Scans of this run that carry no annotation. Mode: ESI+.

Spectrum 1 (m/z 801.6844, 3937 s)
184.0146 100
185.0063 13
661.6677 18
759.6010 8
783.7749 6
784.7377 23

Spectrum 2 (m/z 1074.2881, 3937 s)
149.0444 4
163.0610 4
208.2225 2
223.0631 12
225.0461 3
225.0588 3
237.0789 100
238.0798 38
239.0755 40
240.0759 6
241.8720 2
311.0975 3
467.3211 2
482.9211 2
607.4873 3
849.0708 3
888.5195 2
1065.4637 2

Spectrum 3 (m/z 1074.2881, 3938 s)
236.9970 100
238.0140 50
238.9984 48
240.0743 14
268.9211 8
281.1214 6
311.0439 16
312.1730 15
314.0930 5
355.0365 12
356.0654 12
357.0736 13
371.0953 9
372.1289 6
373.1964 6
385.1641 6
387.1015 7
430.0413 10
431.1530 10
446.9920 7
461.2473 7
535.2595 6
609.3416 6
611.2782 7
685.3555 6
1014.7823 5
1041.3073 6
1056.1602 10

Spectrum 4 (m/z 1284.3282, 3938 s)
342.9358 57
373.0988 95
448.1649 85
1224.8555 100
1266.1293 98

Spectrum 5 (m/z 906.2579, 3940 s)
147.0655 5
149.0448 51
167.0553 11
184.0731 4
207.0320 4
209.0111 3
221.0842 67
223.0638 2
225.0428 43
239.0947 32
266.9989 7
281.0512 41
285.0096 36
295.1030 5
299.0617 50
324.9872 2
326.9655 4
341.0179 59
342.9969 3
344.9760 9
355.0698 100
359.0285 86
400.9846 15
415.0366 17
418.9951 9
429.0885 28
475.0034 4
489.0540 2

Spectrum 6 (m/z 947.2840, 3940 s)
312.2612 12
596.6755 10
600.6039 27
601.6133 13
633.7419 16
665.5890 15
667.7147 23
672.8173 13
690.5746 16
727.6617 15
740.7841 12
775.6450 10
819.6440 11
823.9370 16
833.0751 15
835.7465 21
858.7811 17
865.9382 23
869.8988 14
883.0229 21
883.8905 100
886.9440 17
888.7531 10
901.9387 33
903.3793 22
915.8578 15
928.8822 91
929.8069 66

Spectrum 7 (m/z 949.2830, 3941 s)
397.3326 15
428.0875 18
431.2238 23
575.4548 26
607.8737 16
619.7931 24
685.9682 17
777.5542 22
785.7281 21
816.1393 21
835.6276 16
838.0924 35
838.7417 48
843.0950 14
847.4550 16
851.1140 15
860.9552 24
861.6188 18
864.8264 67
866.2842 19
875.9612 27
887.2264 20
891.0370 15
892.0104 15
912.8523 35
913.9106 24
931.1124 63
931.9333 100

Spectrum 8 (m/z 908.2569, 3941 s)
149.0448 73
167.0553 16
221.0842 82
222.0847 18
223.0804 18
225.0428 56
226.0427 13
239.0947 38
281.0512 42
282.0513 15
283.0484 15
285.0096 39
299.0617 54
300.0621 19
301.0587 18
341.0179 57
342.0182 26
343.0161 27
355.0697 100
356.0706 46
357.0675 53
359.0284 82
360.0290 40
361.0260 47
415.0366 14
429.0885 21
430.0890 14
431.0868 22

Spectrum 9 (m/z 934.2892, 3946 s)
267.0482 40
341.0700 22
355.1288 74
429.1706 100
535.1818 16
584.4365 20
604.8848 41
633.4880 97
635.5887 31
651.4662 89
657.4554 24
677.8706 50
688.9489 30
727.0728 35
727.8544 34
732.7222 20
749.4646 27
817.8638 26
824.7845 73
842.2230 32
856.1091 26
871.8105 63
874.2783 31
877.9541 24
889.3888 31
897.8992 31
915.8840 76
916.8583 36

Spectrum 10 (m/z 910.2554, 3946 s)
149.0447 93
151.0414 31
221.0840 94
222.0844 43
223.0800 44
225.0427 59
227.0392 28
239.0945 36
281.0509 44
282.0515 27
283.0481 30
285.0092 34
287.0062 30
299.0614 50
300.0619 29
301.0586 44
341.0176 41
342.0178 39
343.0152 61
355.0691 79
356.0701 67
357.0673 100
358.0676 35
359.0291 67
360.0286 58
361.0259 91
362.0251 30
431.0866 33

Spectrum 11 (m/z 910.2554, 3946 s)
221.1315 3
266.9631 4
268.0053 4
269.0466 6
281.0562 10
282.0308 6
283.0124 11
325.0154 3
327.0388 4
341.0599 14
342.1013 13
343.0230 27
343.9984 10
345.0162 7
355.0810 30
356.0798 26
357.0887 47
358.0615 16
359.1182 10
429.1045 47
430.1189 54
431.0968 100
432.0977 56
433.0815 37
505.1234 9
506.1338 5
507.2398 4
893.2745 18

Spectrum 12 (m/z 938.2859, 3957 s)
280.9266 7
306.0359 100
307.0397 39
346.4203 7
430.4196 10
492.5812 8
619.6366 18
639.5341 17
640.4565 37
657.4469 7
681.5226 23
761.6683 7
777.7986 11
800.4001 6
819.7977 24
820.6501 8
835.6815 16
836.8313 17
842.6954 7
875.4781 13
877.9446 17
878.6666 56
879.7272 27
901.7800 9
902.8285 23
919.7489 62
920.7754 81
921.8981 12

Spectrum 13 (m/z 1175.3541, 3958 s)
149.0450 3
163.0602 5
221.0845 3
223.0630 7
225.0428 4
237.0788 100
238.0793 23
239.0755 14
299.0626 2
311.0976 6

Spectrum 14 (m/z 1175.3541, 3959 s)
149.0446 3
163.0603 4
207.0683 3
221.0841 2
223.0633 12
225.0426 4
237.0790 100
238.0796 22
281.0509 2
299.0612 2
311.0976 4

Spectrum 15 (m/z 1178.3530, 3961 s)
163.0603 7
223.0638 9
225.0457 3
237.0789 100
238.0793 37
239.0755 35
240.0788 4
299.0629 2
311.0983 5
312.0999 3
313.0940 3

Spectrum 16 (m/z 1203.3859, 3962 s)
281.0882 11
300.7017 3
486.2513 4
503.1000 11
595.2210 6
871.2811 5
887.0839 4
904.4617 12
954.9645 6
1005.8331 4
1085.9983 7
1107.0533 14
1117.2351 12
1123.1355 7
1127.3875 100
1128.2968 11
1145.5906 12
1186.4940 21
1187.3564 9

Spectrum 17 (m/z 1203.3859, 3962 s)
504.2838 14
594.5037 7
605.7395 4
609.7111 6
614.6255 5
638.5469 5
642.9401 7
655.7043 5
709.5465 4
758.6672 4
794.2904 7
806.7841 6
877.1511 7
901.9261 5
904.4635 23
916.8634 6
954.2253 4
1040.8092 3
1112.4080 5
1117.6400 4
1126.4169 100
1133.3057 3
1143.1411 9
1144.8209 5
1160.1742 4
1168.4891 5
1172.9872 6
1185.1970 6

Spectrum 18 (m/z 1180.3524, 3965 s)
149.0448 8
163.0611 6
208.0028 3
209.8374 3
212.9856 3
223.0637 13
224.0649 6
225.0600 7
227.0420 4
237.0788 100
238.0790 51
239.0756 61
240.0774 18
241.0716 4
299.0647 3
323.9860 3
439.1820 3
472.2203 3
618.6675 3
638.4489 3
709.0007 3
879.3402 3
965.2833 3

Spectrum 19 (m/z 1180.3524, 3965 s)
909.2915 4
1130.5378 17
1131.3705 100

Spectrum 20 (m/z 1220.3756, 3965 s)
281.1718 61
429.2825 34
463.4713 87
505.1625 52
553.4015 53
592.6337 30
628.3895 40
711.7954 29
720.6699 48
831.9706 74
846.1031 54
883.7133 69
895.9604 29
905.2521 81
914.8646 73
964.3833 57
989.2866 62
1022.1927 60
1043.3544 58
1061.9656 41
1065.9764 37
1157.4679 59
1173.5507 83
1178.4500 43
1186.3383 84
1202.1964 100
1202.9344 43
1204.0951 35

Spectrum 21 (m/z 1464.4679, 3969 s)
487.3018 29
589.5719 9
601.5187 19
713.6559 13
811.7802 40
847.4257 9
850.9448 23
861.4597 17
865.6870 31
875.6742 50
877.6182 42
892.0339 30
944.4933 16
1099.8827 13
1184.7205 10
1208.3911 41
1212.1304 10
1346.1281 34
1363.1057 24
1366.0582 28
1373.6044 48
1391.3191 41
1400.3828 50
1402.4961 19
1404.3955 100
1418.3931 12
1432.1587 18
1446.5981 30

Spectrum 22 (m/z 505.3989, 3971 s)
220.9754 16
223.0830 9
235.2242 5
253.1140 6
281.0013 83
282.0589 46
283.0210 99
284.0267 11
341.1245 8
343.0165 21
349.3990 5
415.1450 8
416.2442 9
417.1123 46
417.8825 8
429.4084 8
431.3241 6
442.2256 5
445.4052 15
447.2203 14
449.4015 10
459.6740 11
460.3648 57
461.4388 5
469.5067 10
487.5383 100
488.7737 40
496.8792 10

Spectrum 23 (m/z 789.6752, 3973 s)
184.0213 100
185.0182 11
489.4799 2
490.4500 3
491.4823 11
492.4377 16
493.4330 2
494.4937 3
518.5258 3
574.5636 3
599.5731 7
600.5551 17
601.5973 2
602.6592 4
604.6814 10
648.6646 8
754.8263 3
770.7854 3
771.7578 15
772.7092 51

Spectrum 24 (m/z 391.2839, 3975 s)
113.0876 32
148.9998 98
166.9748 18
261.1455 16
279.1461 100
373.3591 10

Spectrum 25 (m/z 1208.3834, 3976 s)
281.1586 40
431.4842 30
517.5570 36
579.5157 17
581.5505 34
604.3694 21
618.5778 58
623.6845 27
629.4174 23
801.2028 52
811.3369 49
820.6312 26
825.8635 34
838.2856 24
839.8279 41
926.8169 43
941.8397 51
956.4127 21
979.0665 26
1026.0730 45
1131.4602 36
1146.1718 30
1148.8270 49
1172.3055 96
1173.3853 40
1177.9445 41
1190.2657 100
1191.2238 79

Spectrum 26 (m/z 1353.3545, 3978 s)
280.9413 20
325.0292 14
326.0749 11
326.9708 9
339.1885 5
341.0036 54
341.9615 23
355.0875 100
356.0978 29
371.1185 47
372.1698 19
415.0928 5
429.1720 69
430.1591 47
445.1662 60
446.1367 25
503.2293 12
504.2311 18
519.2371 14
520.0812 10
594.1022 5
815.4282 5
929.8674 6
931.8937 5
1288.5842 5
1293.2844 11
1294.3713 12
1335.4578 21

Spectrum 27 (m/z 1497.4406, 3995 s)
463.4373 10
593.4598 12
601.5807 77
650.5284 39
743.4646 18
822.9659 18
847.5282 14
856.5575 12
873.4965 5
877.6372 8
878.4076 12
879.6685 54
880.5715 47
881.7595 22
895.6233 16
897.3618 57
898.6415 100
899.6090 15
903.7778 19
1462.1041 16

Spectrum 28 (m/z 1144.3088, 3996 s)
237.0096 100
238.0767 24
266.9758 7
281.0559 12
282.1116 8
311.0923 32
312.1365 11
340.9478 13
355.0594 24
356.1614 9
371.0792 15
372.0154 15
385.2177 12
429.2329 23
430.1384 16
445.2232 10
459.1731 10
460.1932 8
503.1325 11
504.1644 7
533.2980 8
607.2920 10
608.2242 10
681.2247 7
682.1658 13
830.2072 19
1113.2856 9
1127.2271 6

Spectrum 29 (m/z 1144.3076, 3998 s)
237.0036 100
250.8979 5
266.9888 10
280.9795 18
311.0674 40
325.0090 7
326.9354 2
340.9308 15
355.0096 41
371.0797 20
385.1111 15
429.1082 39
445.1313 21
459.1659 15
503.0459 13
519.1395 4
533.2065 15
607.1661 27
681.2737 13
755.2295 11
828.0696 2
829.1677 13
837.7538 3
1084.0895 3
1111.4312 6
1112.3912 9
1126.0548 4

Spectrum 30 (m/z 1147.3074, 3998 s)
149.0449 3
163.0597 3
223.0636 8
224.0648 2
237.0789 100
238.0793 35
239.0756 20
240.0781 4
311.0970 3
312.0990 2
313.0956 2

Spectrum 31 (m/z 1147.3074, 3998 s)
237.0823 100
238.0994 61
239.1340 27
281.0979 9
311.0600 36
312.1480 8
341.0704 15
355.1527 26
356.0610 18
357.1271 19
372.1420 15
373.1124 11
385.1540 12
429.1593 29
430.1765 17
431.2399 10
432.2046 11
446.2094 12
459.1260 13
506.3044 9
533.2382 10
534.2689 11
535.1526 12
608.2880 14
609.3021 11
610.3140 11
758.4097 12
1114.3125 10

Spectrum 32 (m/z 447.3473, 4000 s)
99.0725 16
141.0592 64
148.9613 5
289.0473 100
307.0971 30
431.0630 9

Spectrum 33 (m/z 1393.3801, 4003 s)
335.2384 17
747.7041 16
828.7190 17
911.5167 45
916.8120 36
979.6250 38
1092.3568 76
1233.1565 20
1260.3080 26
1334.1879 56
1346.4111 26
1364.2222 34
1376.2797 100

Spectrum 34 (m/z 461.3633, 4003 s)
109.1003 3
149.0232 100
154.9509 3
175.0787 3
278.2052 3
285.8102 2
331.1090 4
387.1695 5
389.2516 4
461.3607 5

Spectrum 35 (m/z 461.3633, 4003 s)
85.0991 24
99.0517 33
141.0847 72
148.9973 12
155.0990 55
167.0944 4
255.0519 3
289.1143 100
301.9903 3
303.1520 82
307.1993 36
321.2710 30
387.3485 3
398.2426 4
401.2943 3
403.3083 3
405.2775 6
416.3663 4
442.8210 4
443.4794 19
444.3584 4
452.8575 2

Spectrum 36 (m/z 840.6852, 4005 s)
183.9754 2
196.9954 18
237.0435 3
543.4874 2
545.5275 3
597.6003 3
599.5290 5
655.5864 26
656.5997 4
763.6556 2
777.6881 2
779.6525 9
780.6794 100
781.6708 39
793.6953 2
795.6646 21
822.9458 2
823.7482 9

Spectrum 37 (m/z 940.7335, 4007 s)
267.1404 4
285.1388 3
335.2485 2
337.2232 14
595.4850 27
597.4634 2
619.4926 10
621.4703 100
622.3060 2
623.5018 5
643.5055 8
645.4861 6
647.5411 8
880.6492 4
881.6593 6
905.8479 5
908.9409 4
922.7870 7
923.7769 55

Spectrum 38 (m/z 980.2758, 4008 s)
147.0656 7
149.0449 89
167.0552 21
207.0316 5
209.0105 4
221.0843 95
225.0428 61
227.0240 3
239.0948 36
266.9987 8
268.9737 2
281.0513 79
285.0097 36
295.1042 6
299.0618 100
324.9868 4
326.9637 7
341.0180 63
344.9767 19
355.0697 94
359.0286 100
400.9847 14
415.0369 49
418.9954 6
429.0890 23
475.0043 5

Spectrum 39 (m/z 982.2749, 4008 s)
149.0446 100
167.0556 16
221.0838 83
222.0839 20
223.0798 15
225.0430 53
239.0938 34
281.0508 67
282.0508 20
283.0479 21
285.0097 29
299.0615 85
300.0634 24
301.0575 20
341.0176 43
342.0187 14
343.0155 15
344.9789 10
355.0696 72
356.0703 27
357.0679 29
359.0280 70
360.0297 30
361.0264 37
415.0370 25
416.0351 13
417.0335 14
429.0873 12

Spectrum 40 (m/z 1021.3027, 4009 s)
378.3513 16
415.4945 15
536.6475 17
603.4404 30
613.6575 41
655.6095 16
688.6085 19
691.6794 13
692.7622 25
697.6810 21
737.6915 25
739.6995 13
765.8634 17
779.4371 14
821.9468 30
839.8384 78
858.1489 16
865.8302 15
884.0184 19
889.2871 15
910.1237 15
922.8035 22
945.8859 35
947.1260 26
957.9518 42
961.8746 29
984.9749 14
1003.0072 100

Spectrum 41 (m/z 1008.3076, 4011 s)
250.0045 20
281.0053 66
341.1592 18
355.3003 91
359.1378 37
415.1590 43
429.3522 60
503.2143 100
648.5193 20
670.5305 23
746.0116 26
756.3934 27
786.9580 16
835.9496 24
853.4609 19
857.0364 16
867.8821 31
919.7499 36
922.7275 18
935.1096 14
949.0417 34
949.7646 15
950.9059 24
964.8851 33
966.4080 46
990.0168 81
990.9056 84
992.1829 49

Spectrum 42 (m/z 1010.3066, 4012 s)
371.1940 7
387.2986 23
398.3936 5
429.1057 21
503.3044 19
504.2491 15
505.1821 12
653.2480 8
665.7018 20
725.2402 8
740.3651 12
755.3352 9
837.6752 7
864.4546 14
879.6257 16
895.0078 12
936.7854 15
950.8553 10
955.2183 10
963.8690 11
974.9409 8
978.6519 6
992.0322 100
993.0701 21

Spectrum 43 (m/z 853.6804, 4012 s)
184.0912 43
185.0841 8
560.4439 2
627.0466 2
669.7062 3
670.7356 12
684.8682 3
690.7045 2
711.6941 6
712.6670 100
730.6729 7
768.7336 7
776.8018 2
793.6222 3
794.7488 94
807.7960 2
809.6909 6
810.6954 25
818.5131 6
820.8257 4
835.8240 18
836.8247 12
844.4133 3

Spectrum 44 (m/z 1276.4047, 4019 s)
267.2057 3
489.1754 6
607.2858 3
649.3300 19
681.4319 4
812.7189 5
829.5543 9
982.3549 7
1063.7151 5
1146.2167 30
1155.7936 16
1198.7837 40
1199.5297 100
1202.8387 7
1217.2170 22
1223.3751 16
1230.6864 13
1241.2078 33
1257.9860 32
1259.3517 4

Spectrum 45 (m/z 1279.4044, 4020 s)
428.9829 4
670.7299 15
724.6371 8
758.0231 21
938.1311 15
1034.0668 20
1050.0939 22
1070.0734 13
1191.9082 7
1202.4816 100
1261.4208 50

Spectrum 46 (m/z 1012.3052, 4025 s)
248.8550 12
266.9382 9
281.0830 18
324.9959 13
473.0894 15
474.3394 15
602.8560 19
604.7720 17
605.8665 23
626.6183 16
742.8578 10
754.6143 16
766.6270 23
809.0541 9
812.7161 14
866.9186 20
871.7163 10
875.6874 9
882.7037 11
901.7274 10
911.9551 29
949.2310 14
950.1820 9
951.9969 22
953.0701 22
980.6606 34
994.1779 100
994.8801 33

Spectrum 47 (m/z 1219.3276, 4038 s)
281.0432 44
311.2175 86
312.1903 33
313.1342 35
325.0156 31
342.0872 26
355.0982 100
356.3082 28
357.1809 28
371.2039 34
372.1139 22
373.0418 29
385.2043 33
386.1926 28
429.0751 68
431.0201 26
445.2363 22
446.0880 36
447.2554 26
459.1865 25
461.2291 27
534.3806 26
609.3066 36
904.2198 27
905.2789 40
1107.1454 23
1187.3878 85
1202.1687 64

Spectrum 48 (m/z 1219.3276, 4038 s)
281.1676 28
311.1267 100
325.0820 19
341.1176 46
342.1394 16
355.0946 74
356.2096 50
371.1837 20
385.1750 31
386.0921 18
429.1637 51
430.1315 33
445.2341 25
446.2880 23
459.2147 44
503.1013 32
504.0089 19
533.1308 32
534.1912 26
681.2879 36
682.4249 25
755.3542 25
756.3497 19
829.3717 27
903.3699 20
904.3694 37
1186.5387 29
1187.4498 32

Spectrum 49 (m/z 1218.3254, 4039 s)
264.9798 7
266.9603 13
280.9969 38
311.0190 75
324.9932 11
326.9340 11
340.9603 33
355.0278 100
371.1053 39
385.1496 20
429.0582 63
445.1399 26
459.1415 21
503.2542 25
519.1630 15
533.2010 20
607.2263 31
681.2156 39
755.2300 41
829.3043 30
903.2866 31
1093.1705 5
1129.7379 6
1158.3761 5
1185.3839 12
1186.4788 14
1200.0846 16
1200.9377 9

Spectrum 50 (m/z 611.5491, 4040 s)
109.0626 7
149.0448 37
177.2311 6
221.0842 38
222.0846 10
239.0949 16
240.0960 6
257.9102 6
266.9979 12
267.2112 13
267.9981 7
281.0515 17
282.0523 16
283.2635 9
284.2679 10
285.0096 49
285.2208 32
286.0100 33
287.0064 9
299.0621 28
300.0620 16
355.0693 82
356.0700 100
357.0675 23
401.9849 12
416.0331 8
435.1592 7
585.6171 6

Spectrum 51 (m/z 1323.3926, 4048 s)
93.0400 6
94.9302 6
106.0673 7
163.0619 9
204.0077 6
223.0705 7
232.1250 6
237.0788 100
238.0806 19
239.0758 7
287.9197 6
311.0891 8
407.9218 6
462.0179 6
468.7672 6
511.3440 9
670.4133 6
672.9454 6
731.0538 7
813.9169 7
1014.3124 7
1019.9750 7
1133.1215 7
1147.4247 8
1244.0513 9
1262.3689 10
1262.9535 12
1298.3290 26

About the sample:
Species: Mus musculus
Acquired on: LTQ Orbitrap Velos Pro
This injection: time: 7 days; material: lung; method: lipidomics LC-MS/MS positive mode, LTQ Orbitrap Velos Pro
Title: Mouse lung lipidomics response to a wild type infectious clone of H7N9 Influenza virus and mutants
